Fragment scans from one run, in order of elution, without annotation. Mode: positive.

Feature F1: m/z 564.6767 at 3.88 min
    87.0452, 147
    89.0598, 843
    102.0687, 212
    111.0742, 83
    113.0585, 60
    114.1383, 47
    117.0948, 80
    124.0796, 179
    131.0706, 45
    133.0871, 999
    134.0895, 156
    146.0927, 121
    155.1001, 476
    164.1063, 158
    166.0911, 60
    168.1042, 50
    177.1120, 668
    188.1053, 73
    199.1266, 263
    221.1402, 271
    222.1449, 44
    233.7901, 47
    243.1534, 112
    254.1456, 81
    265.1711, 87
    309.1889, 48
    415.2727, 45
    561.3322, 45

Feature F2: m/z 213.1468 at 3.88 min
    83.0858, 101
    103.0751, 62
    131.9249, 55
    162.0076, 140
    190.9672, 59
    195.1171, 114
    203.9457, 91
    213.1476, 999

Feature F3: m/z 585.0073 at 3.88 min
    89.0611, 999
    124.0807, 393
    133.0858, 900
    134.0963, 168
    155.1017, 332
    166.0916, 523
    168.1020, 150
    177.1111, 564
    188.1034, 229
    199.1246, 421
    210.1208, 376
    213.7862, 140
    221.1418, 274
    237.1404, 157
    243.1520, 253
    254.1514, 192
    287.8370, 130
    309.1810, 181
    314.8758, 195
    353.1963, 144
    407.1371, 147
    425.2620, 127
    476.2933, 133
    532.8481, 137
    567.3347, 178
    578.3491, 133
    579.3350, 195
    585.0117, 469

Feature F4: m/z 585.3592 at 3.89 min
    87.0423, 136
    89.0603, 999
    102.0683, 245
    117.0626, 115
    131.0699, 150
    133.0843, 918
    142.1026, 159
    144.0776, 188
    166.0905, 448
    168.1040, 191
    177.1121, 528
    188.1039, 245
    208.1379, 144
    210.1164, 289
    221.1395, 347
    232.1297, 156
    254.1438, 266
    255.0969, 127
    257.8192, 121
    265.1430, 141
    298.1703, 153
    307.8378, 150
    337.8127, 118
    569.3366, 156
    579.3304, 193
    579.6652, 156
    581.3031, 144
    582.6615, 136

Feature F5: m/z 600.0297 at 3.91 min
    89.0604, 999
    102.0665, 135
    133.0867, 786
    144.0795, 280
    146.0986, 139
    155.0984, 309
    159.1027, 161
    166.0904, 342
    177.1102, 461
    188.1115, 219
    199.1238, 174
    221.1135, 180
    221.1406, 251
    236.1489, 139
    254.1404, 113
    257.8206, 145
    265.1300, 119
    271.1631, 145
    295.6981, 142
    322.1963, 113
    341.8645, 142
    353.2155, 155
    385.1967, 116
    435.2336, 122
    558.0255, 135
    594.3391, 132
    597.3135, 177
    598.0180, 177

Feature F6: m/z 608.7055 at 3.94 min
    89.0606, 719
    102.0691, 159
    107.0712, 91
    124.0798, 320
    126.0907, 98
    133.0856, 999
    134.0842, 136
    146.0933, 264
    155.1005, 614
    166.0932, 216
    168.1024, 357
    176.1252, 98
    177.1143, 803
    180.1029, 284
    199.1198, 216
    221.1417, 287
    232.1343, 96
    232.1658, 136
    243.1545, 239
    265.1604, 161
    270.8438, 111
    285.8438, 98
    345.8665, 96
    364.7091, 88
    397.7133, 108
    477.2782, 93
    483.7975, 86
    525.2997, 101

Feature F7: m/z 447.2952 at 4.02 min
    89.0609, 22
    128.0671, 29
    133.0975, 22
    155.0176, 25
    161.1324, 49
    166.0902, 21
    231.1591, 27
    240.0735, 24
    241.1977, 22
    260.0971, 26
    299.1400, 29
    321.0261, 27
    321.3179, 29
    336.8932, 28
    347.1491, 21
    351.2648, 25
    365.2390, 32
    403.1237, 26
    423.9348, 24
    427.2677, 21
    428.3137, 379
    429.2614, 31
    429.3158, 133
    431.2145, 25
    445.1138, 39
    445.2105, 25
    445.2528, 43
    447.2928, 999

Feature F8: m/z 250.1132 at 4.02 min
    134.0470, 139
    140.0272, 46
    146.0457, 62
    148.9821, 57
    175.1220, 111
    177.0421, 80
    177.1611, 54
    182.0245, 54
    182.0506, 968
    186.9273, 62
    201.1201, 93
    201.8702, 44
    203.0166, 54
    219.1332, 44
    235.0579, 54
    246.0555, 90
    250.1149, 999

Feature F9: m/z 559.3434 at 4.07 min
    80.0587, 163
    87.0448, 128
    89.0609, 631
    115.0753, 139
    124.0854, 135
    133.0867, 964
    146.0975, 118
    165.0870, 111
    168.1132, 111
    175.0948, 201
    177.1135, 999
    181.0162, 111
    207.7801, 111
    214.1850, 108
    219.1274, 111
    221.1364, 208
    254.1466, 111
    265.1659, 108
    266.1694, 170
    285.8518, 121
    352.1080, 121
    413.1064, 212
    427.2241, 108
    480.2750, 104
    499.2471, 111
    540.9614, 132
    556.2936, 170
    556.8085, 121

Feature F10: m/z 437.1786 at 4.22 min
    81.0379, 110
    89.0607, 96
    116.0602, 67
    119.0836, 61
    133.0997, 64
    147.9934, 58
    152.1158, 81
    169.0735, 64
    175.1144, 153
    185.1382, 55
    225.1112, 58
    235.1337, 156
    243.1603, 67
    275.8824, 64
    296.1562, 72
    299.1759, 61
    305.1672, 58
    310.8615, 70
    321.1434, 58
    333.9188, 93
    339.0854, 61
    348.2508, 58
    353.1230, 64
    372.2036, 64
    377.1630, 284
    378.1619, 188
    420.2649, 96
    437.1841, 999

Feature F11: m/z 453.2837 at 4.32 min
    159.0039, 108
    170.9611, 76
    175.1101, 60
    182.1004, 89
    187.1090, 89
    218.8213, 82
    269.0473, 79
    283.0729, 67
    307.9975, 165
    308.0949, 60
    310.0675, 70
    332.1604, 79
    349.7283, 92
    367.0581, 60
    375.9464, 105
    376.1403, 73
    402.1525, 152
    413.0348, 95
    433.2679, 79
    434.3046, 79
    435.8030, 114
    438.2175, 95
    450.1807, 89
    450.2357, 114
    451.1415, 67
    451.2651, 82
    451.7631, 152
    453.2834, 999

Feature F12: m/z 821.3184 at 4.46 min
    112.9898, 93
    133.9679, 97
    134.0871, 107
    153.0674, 107
    177.1118, 111
    191.0372, 111
    199.0371, 138
    215.0328, 80
    257.9321, 93
    269.0008, 97
    289.0583, 93
    356.1566, 104
    430.1183, 180
    450.4387, 86
    468.1485, 86
    503.9210, 83
    540.2798, 100
    668.9744, 86
    680.3054, 83
    685.4345, 83
    714.5067, 93
    724.2319, 83
    736.6596, 118
    769.5421, 97
    800.3552, 104
    815.3824, 97
    819.4388, 90
    821.3167, 999

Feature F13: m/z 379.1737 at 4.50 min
    111.0729, 51
    115.9499, 99
    121.1044, 93
    129.0449, 96
    131.0862, 99
    137.0945, 72
    159.1178, 48
    165.0685, 66
    197.1065, 78
    228.1990, 63
    229.9254, 57
    239.1593, 117
    241.1585, 78
    254.8947, 63
    257.2292, 72
    259.1351, 54
    285.1696, 75
    319.1489, 144
    321.1455, 90
    331.2142, 51
    337.1704, 63
    347.1943, 57
    362.2860, 63
    363.2976, 66
    379.1758, 999

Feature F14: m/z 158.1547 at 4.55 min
    97.9700, 68
    106.9917, 53
    128.9505, 119
    133.9737, 111
    146.9595, 97
    151.9643, 46
    158.1555, 999

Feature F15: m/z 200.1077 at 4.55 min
    76.9279, 97
    109.0540, 110
    134.9702, 94
    158.9601, 84
    163.1468, 53
    176.0138, 84
    181.9693, 97
    200.1097, 999

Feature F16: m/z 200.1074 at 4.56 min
    80.0490, 79
    114.9753, 118
    123.1177, 45
    135.1162, 67
    158.9659, 81
    170.1554, 98
    175.9716, 98
    176.9741, 67
    180.1825, 45
    182.1616, 115
    182.9861, 45
    187.9905, 70
    200.1074, 999

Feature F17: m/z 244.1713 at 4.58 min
    81.0346, 24
    113.0545, 25
    130.0573, 24
    135.0827, 23
    140.9055, 17
    159.0665, 81
    160.0764, 32
    162.0658, 29
    172.0783, 88
    173.0799, 69
    178.9905, 24
    188.9253, 21
    242.2805, 44
    244.1709, 999

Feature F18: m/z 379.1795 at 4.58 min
    107.0878, 222
    113.0653, 254
    121.1008, 341
    144.9975, 135
    151.0456, 206
    155.9807, 143
    157.0828, 190
    177.1268, 999
    177.9842, 182
    178.1327, 143
    190.1308, 167
    207.9168, 190
    236.1024, 143
    237.1431, 341
    245.1301, 151
    249.1297, 214
    265.0349, 135
    276.2314, 174
    277.1064, 167
    301.1624, 452
    319.1528, 928
    320.1605, 143
    321.1668, 167
    323.0826, 174
    335.1089, 143

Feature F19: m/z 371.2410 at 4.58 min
    123.0852, 56
    125.0217, 80
    147.1090, 71
    163.9856, 89
    169.1209, 54
    194.9885, 65
    209.1404, 107
    212.9103, 80
    213.9246, 71
    237.1438, 113
    247.9353, 104
    253.0959, 48
    301.9629, 59
    311.9586, 68
    325.8015, 101
    330.1971, 107
    345.8574, 65
    347.0628, 56
    355.1779, 48
    355.2360, 56
    369.1885, 65
    371.2406, 999

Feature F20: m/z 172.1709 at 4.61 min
    84.9579, 113
    122.0223, 71
    135.9309, 71
    149.9354, 55
    150.0150, 184
    172.1705, 999

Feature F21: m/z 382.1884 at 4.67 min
    87.0457, 384
    95.0901, 333
    105.0719, 346
    121.0973, 243
    140.0479, 423
    170.0396, 320
    182.1241, 295
    198.0224, 295
    205.1603, 243
    207.0200, 282
    209.0780, 320
    231.1442, 231
    231.9220, 231
    232.0214, 461
    257.1191, 295
    261.1465, 295
    279.1304, 269
    320.1533, 256
    321.1627, 999
    322.1699, 538
    323.1444, 320
    342.0131, 358
    359.1275, 358
    361.0336, 256

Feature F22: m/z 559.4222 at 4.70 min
    89.0601, 293
    95.0866, 478
    160.0453, 358
    167.0710, 326
    175.1357, 510
    177.1167, 521
    208.0670, 326
    233.1708, 358
    235.1863, 293
    241.1850, 271
    248.0977, 315
    273.1700, 348
    278.1443, 358
    291.2128, 706
    292.2176, 565
    311.9118, 293
    318.2016, 423
    362.2170, 337
    381.1868, 358
    401.2022, 445
    407.3328, 369
    481.4066, 358
    484.5780, 326
    505.3452, 293
    541.3839, 815
    557.0829, 445
    557.3301, 391
    559.4255, 999

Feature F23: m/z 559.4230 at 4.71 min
    87.0449, 264
    89.0622, 192
    117.0920, 368
    144.0777, 288
    153.0170, 248
    175.1342, 511
    176.1406, 280
    233.1725, 424
    234.1743, 192
    246.0816, 216
    260.1289, 232
    291.2200, 479
    318.0917, 232
    330.2644, 232
    331.0207, 224
    349.2639, 703
    359.1042, 216
    368.2728, 575
    447.1169, 216
    449.1221, 192
    501.1767, 200
    520.6369, 296
    521.2222, 208
    521.2916, 256
    532.2836, 208
    539.0463, 264
    541.3964, 999
    542.3996, 392

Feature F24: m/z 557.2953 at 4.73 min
    82.9455, 73
    89.0614, 60
    129.0905, 50
    143.1095, 76
    175.1344, 163
    181.0907, 57
    233.1752, 89
    234.1800, 55
    257.0288, 53
    299.0063, 69
    319.1516, 66
    323.1874, 53
    325.1945, 60
    346.1620, 73
    351.3424, 53
    355.2381, 60
    357.2820, 53
    369.2860, 66
    371.2320, 53
    387.1900, 66
    423.0980, 87
    500.1119, 57
    506.2593, 69
    507.0791, 60
    519.0541, 94
    541.3862, 105
    555.2820, 112
    557.2988, 999

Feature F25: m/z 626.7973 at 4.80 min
    125.9916, 66
    152.0575, 65
    213.1367, 72
    245.9408, 107
    246.9255, 90
    247.9344, 66
    248.9238, 66
    248.9797, 66
    269.9351, 67
    285.9522, 77
    286.9446, 67
    290.9292, 72
    291.9418, 69
    299.2605, 72
    309.9503, 73
    345.1792, 266
    346.1713, 90
    365.0865, 84
    470.2640, 181
    476.9894, 84
    540.9971, 93
    542.0087, 72
    595.3514, 198
    596.3513, 192
    623.0316, 999
    624.0348, 543
    625.0274, 97
    625.2388, 85

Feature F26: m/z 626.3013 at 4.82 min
    212.9201, 33
    243.9405, 28
    245.9467, 25
    246.9202, 31
    247.9297, 33
    248.9152, 23
    270.9225, 44
    288.9283, 34
    289.9417, 40
    329.1684, 24
    345.1846, 32
    372.9656, 25
    393.9710, 48
    394.9620, 47
    411.0996, 23
    414.9732, 29
    470.2581, 51
    476.9977, 28
    479.0021, 26
    541.0068, 118
    542.0108, 23
    559.0195, 60
    595.3449, 35
    596.3504, 58
    622.0356, 103
    623.0312, 999
    623.9543, 33
    624.0334, 391

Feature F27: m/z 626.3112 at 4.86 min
    212.9112, 22
    227.9292, 44
    243.9474, 22
    244.9230, 29
    245.9399, 25
    274.9330, 31
    285.9485, 25
    287.9449, 25
    290.9276, 24
    345.1795, 41
    351.9589, 34
    353.9529, 22
    373.9740, 22
    394.9721, 47
    414.9721, 22
    470.2684, 31
    478.9870, 22
    532.1929, 25
    534.1690, 26
    536.1820, 29
    540.0049, 28
    541.0062, 110
    559.0267, 41
    595.3356, 23
    622.0305, 96
    622.9296, 27
    623.0333, 999
    624.0299, 247

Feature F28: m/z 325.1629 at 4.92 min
    117.0719, 176
    123.1189, 104
    124.1183, 91
    131.0817, 66
    133.1020, 107
    136.1290, 76
    141.0948, 110
    156.9464, 66
    169.0475, 60
    172.1307, 82
    205.1239, 110
    217.1992, 54
    221.1173, 72
    249.2126, 69
    250.9989, 57
    257.2258, 63
    265.0988, 60
    265.1479, 63
    266.1539, 91
    271.0966, 107
    303.1677, 63
    304.0815, 60
    305.1080, 60
    314.1429, 76
    322.7774, 63
    323.1841, 302
    325.1657, 999

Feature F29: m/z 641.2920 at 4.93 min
    87.0445, 89
    115.0782, 71
    121.0998, 86
    131.0894, 145
    134.0887, 71
    156.1027, 74
    183.1169, 95
    192.9831, 98
    237.1684, 80
    241.0828, 95
    245.0241, 119
    329.1132, 95
    343.1301, 999
    343.9455, 68
    344.1350, 276
    345.1015, 86
    345.1590, 107
    361.1404, 92
    361.1935, 74
    517.0819, 65
    526.2778, 80
    559.3519, 113
    583.3444, 77
    587.6605, 86
    605.0914, 74
    625.3506, 68
    639.2282, 86
    639.3389, 83

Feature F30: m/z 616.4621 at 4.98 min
    117.0914, 575
    175.1358, 494
    203.9696, 308
    212.9176, 366
    217.9455, 215
    224.9600, 267
    235.7914, 226
    243.9407, 372
    245.9375, 999
    246.9192, 320
    247.9310, 349
    266.9248, 290
    269.9348, 743
    287.9489, 395
    289.9492, 290
    329.9675, 314
    331.9486, 383
    333.9496, 447
    349.9651, 290
    353.9580, 349
    393.9750, 575
    413.9725, 302
    433.9759, 221
    477.9855, 366
    540.0154, 494
    558.0258, 604
    613.3007, 378
    616.4562, 505

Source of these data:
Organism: Homo sapiens
MS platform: maXis impact HD
Preparation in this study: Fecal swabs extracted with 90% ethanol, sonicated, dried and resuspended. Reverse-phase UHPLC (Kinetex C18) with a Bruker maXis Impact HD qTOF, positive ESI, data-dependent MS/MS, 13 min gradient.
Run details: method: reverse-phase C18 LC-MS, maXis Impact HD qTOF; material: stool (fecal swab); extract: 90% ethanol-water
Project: American Gut Phase 1 - Metabolomics
